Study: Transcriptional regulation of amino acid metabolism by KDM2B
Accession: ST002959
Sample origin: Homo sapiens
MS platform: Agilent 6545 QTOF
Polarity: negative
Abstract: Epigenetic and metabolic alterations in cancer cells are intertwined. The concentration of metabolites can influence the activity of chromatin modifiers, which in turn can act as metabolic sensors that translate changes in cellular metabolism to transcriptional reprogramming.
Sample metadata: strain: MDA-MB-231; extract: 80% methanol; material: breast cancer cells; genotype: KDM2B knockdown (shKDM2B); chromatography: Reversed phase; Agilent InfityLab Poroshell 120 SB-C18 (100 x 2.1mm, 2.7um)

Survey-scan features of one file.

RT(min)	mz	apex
7.90	130.9913	8.0e4
7.90	962.9102	5.8e4
7.91	209.0037	1.0e5
7.92	313.1331	1.5e5
7.92	345.1435	5.9e4
7.92	323.1613	3.9e4
7.93	168.8352	4.0e4
7.93	321.0569	3.6e4
7.95	229.8818	5.6e4
7.95	229.1078	8.9e4
7.98	983.3616	3.6e4
7.99	165.0206	6.5e4
7.99	911.4887	4.4e4
8.00	186.1130	1.9e5
8.00	223.8484	6.0e4
8.01	170.8322	5.3e4
8.01	170.0271	3.9e4
8.02	295.0760	1.0e5
8.02	182.9877	7.3e4
8.02	333.1196	6.9e4
8.03	271.0212	3.6e4
8.04	197.8074	1.3e5
8.04	195.8101	1.1e5
8.04	428.1423	7.0e4
8.06	380.1655	3.9e4
8.07	686.2832	1.9e5
8.09	846.3745	1.7e5
8.09	366.1489	9.0e4
8.10	691.7109	5.2e4
8.13	179.0342	5.3e4
8.13	207.0291	4.8e4
8.13	577.3010	3.9e4
8.14	206.0817	4.8e4
8.16	597.3322	5.1e4
8.17	247.1184	1.3e5
8.18	479.1971	1.0e5
8.19	473.2264	1.1e5
8.20	805.8348	4.0e4
8.20	340.2247	7.2e4
8.21	302.9916	3.6e4
8.22	226.9943	1.4e5
8.22	223.0193	1.1e5
8.23	527.2153	1.5e5
8.23	210.9991	8.4e4
8.24	449.2407	2.1e5
8.27	346.1812	1.1e5
8.28	199.0970	1.0e5
8.28	521.2104	4.0e4
8.29	323.0705	9.1e4
8.30	164.0345	7.8e4
8.30	196.0247	4.8e4
8.31	221.9466	2.3e5
8.31	311.1400	1.8e5
8.32	362.2089	7.4e4
8.32	143.0701	5.3e4
8.32	165.0374	4.5e4
8.33	569.2813	4.7e4
8.33	285.0008	6.8e4
8.34	144.0445	6.7e4
8.35	321.0569	3.9e4
8.37	223.0246	2.4e5
8.37	165.0179	9.8e4
8.40	871.3013	4.8e4
8.42	174.0232	7.7e4
8.45	257.1035	1.1e5
8.45	1007.0788	5.3e4
8.47	164.8350	1.4e5
8.47	133.0109	3.7e4
8.48	458.1078	1.2e5
8.49	273.1347	7.8e4
8.50	236.9987	3.8e4
8.51	93.0065	6.8e4
8.55	851.4069	3.4e4
8.56	231.0501	7.8e4
8.56	92.9942	6.8e4
8.56	251.9382	6.5e4
8.56	393.1921	4.7e4
8.60	573.1172	1.4e5
8.60	359.1714	4.8e4
8.60	157.0861	4.3e4
8.61	321.0570	4.8e4
8.63	469.2676	2.5e5
8.63	201.0221	1.1e5
8.64	792.8771	1.0e5
8.64	237.0354	4.6e4
8.65	243.0061	3.5e4
8.67	244.9850	1.9e5
8.67	347.1348	1.2e5
8.67	239.0538	7.2e4
8.68	348.1935	2.4e5
8.68	130.9913	9.9e4
8.68	267.0100	5.1e4
8.69	143.0701	5.6e4
8.69	364.1884	3.9e4
8.71	302.9916	3.8e4
8.72	342.2396	7.7e4
8.73	379.0869	2.4e5
8.73	380.0839	3.7e4
8.74	407.2070	6.6e4
8.74	157.0497	4.4e4
8.74	314.2091	3.5e4
8.76	267.0514	1.6e5
8.77	257.1034	1.2e5
8.77	303.0276	3.9e4
8.78	347.1347	1.8e5
8.78	224.9181	1.5e5
8.78	479.1619	6.6e4
8.78	497.2406	4.9e4
8.78	197.0814	3.5e4
8.80	330.2035	8.7e4
8.80	986.9679	8.5e4
8.84	270.1169	5.0e4
8.84	372.2143	4.7e4
8.86	267.0106	5.4e4
8.88	364.1884	2.6e5
8.88	173.0810	7.8e4
8.89	566.3104	9.5e4
8.89	281.0457	4.0e4
8.90	458.1072	1.7e5
8.91	122.0316	3.8e4
8.92	724.8988	6.4e4
8.92	166.0136	4.7e4
8.94	235.0409	5.3e4
8.95	222.0770	3.8e4
8.96	188.9323	8.9e4
8.96	189.9308	6.2e4
8.97	136.9086	8.4e4
8.97	374.2128	1.7e5
8.97	229.1078	1.3e5
8.97	192.9886	1.2e5
8.97	173.0448	7.8e4
8.98	256.1551	5.4e4
8.99	274.1124	1.6e5
9.00	289.0118	6.9e4
9.00	179.0137	5.0e4
9.01	642.7850	2.3e5
9.01	164.8350	1.4e5
9.02	479.1972	1.4e5
9.04	137.0232	2.1e5
9.04	372.1564	5.5e4
9.04	243.0060	3.6e4
9.05	238.9948	3.9e4
9.06	231.0055	9.6e4
9.07	247.0010	2.5e5
9.08	315.1448	8.5e4
9.09	131.0124	8.8e4
9.09	697.3443	5.0e4
9.09	534.2930	3.7e4
9.09	660.3050	3.6e4
9.10	253.1450	5.0e4
9.10	293.0068	9.2e4
9.10	234.0257	5.8e4
9.11	289.1024	1.0e5
9.12	573.1172	2.2e5
9.12	616.2419	1.4e5
9.12	712.3107	1.0e5
9.15	560.2344	1.5e5
9.18	342.2396	1.4e5
9.18	231.0873	1.1e5
9.18	560.7369	8.5e4
9.19	289.1292	4.1e4
9.19	478.2441	4.1e4
9.22	513.1559	2.8e5
9.22	1078.0466	1.1e5
9.22	239.0924	8.1e4
9.22	1101.0482	4.1e4
9.22	462.1923	3.5e4
9.24	173.0810	1.5e5
9.24	286.9961	9.7e4
9.24	143.0701	4.7e4
9.24	438.1345	4.2e4
9.24	934.1471	3.7e4
9.25	237.0352	6.2e4
9.25	256.1552	4.5e4
9.25	401.0786	4.5e4
9.25	335.1077	4.0e4
9.25	551.7222	3.7e4
9.26	192.0482	1.2e5
9.26	415.0746	6.1e4
9.27	795.3182	9.2e4
9.27	387.0103	3.9e4
9.28	379.5881	6.6e4
9.30	228.9899	1.6e5
9.30	234.0453	6.6e4
9.30	779.4340	4.9e4
9.30	259.1185	4.3e4
9.30	313.0317	3.6e4
9.31	202.0376	6.6e4
9.31	191.0341	5.1e4
9.31	601.3003	3.5e4
9.36	730.7980	3.8e4
9.38	513.1560	3.3e5
9.38	186.9980	5.0e4
9.39	243.1236	7.3e4
9.39	345.0858	7.2e4
9.39	258.1713	6.4e4
9.39	350.0522	4.7e4
9.40	419.0896	9.3e4
9.40	703.2115	6.8e4
9.40	754.8527	4.3e4
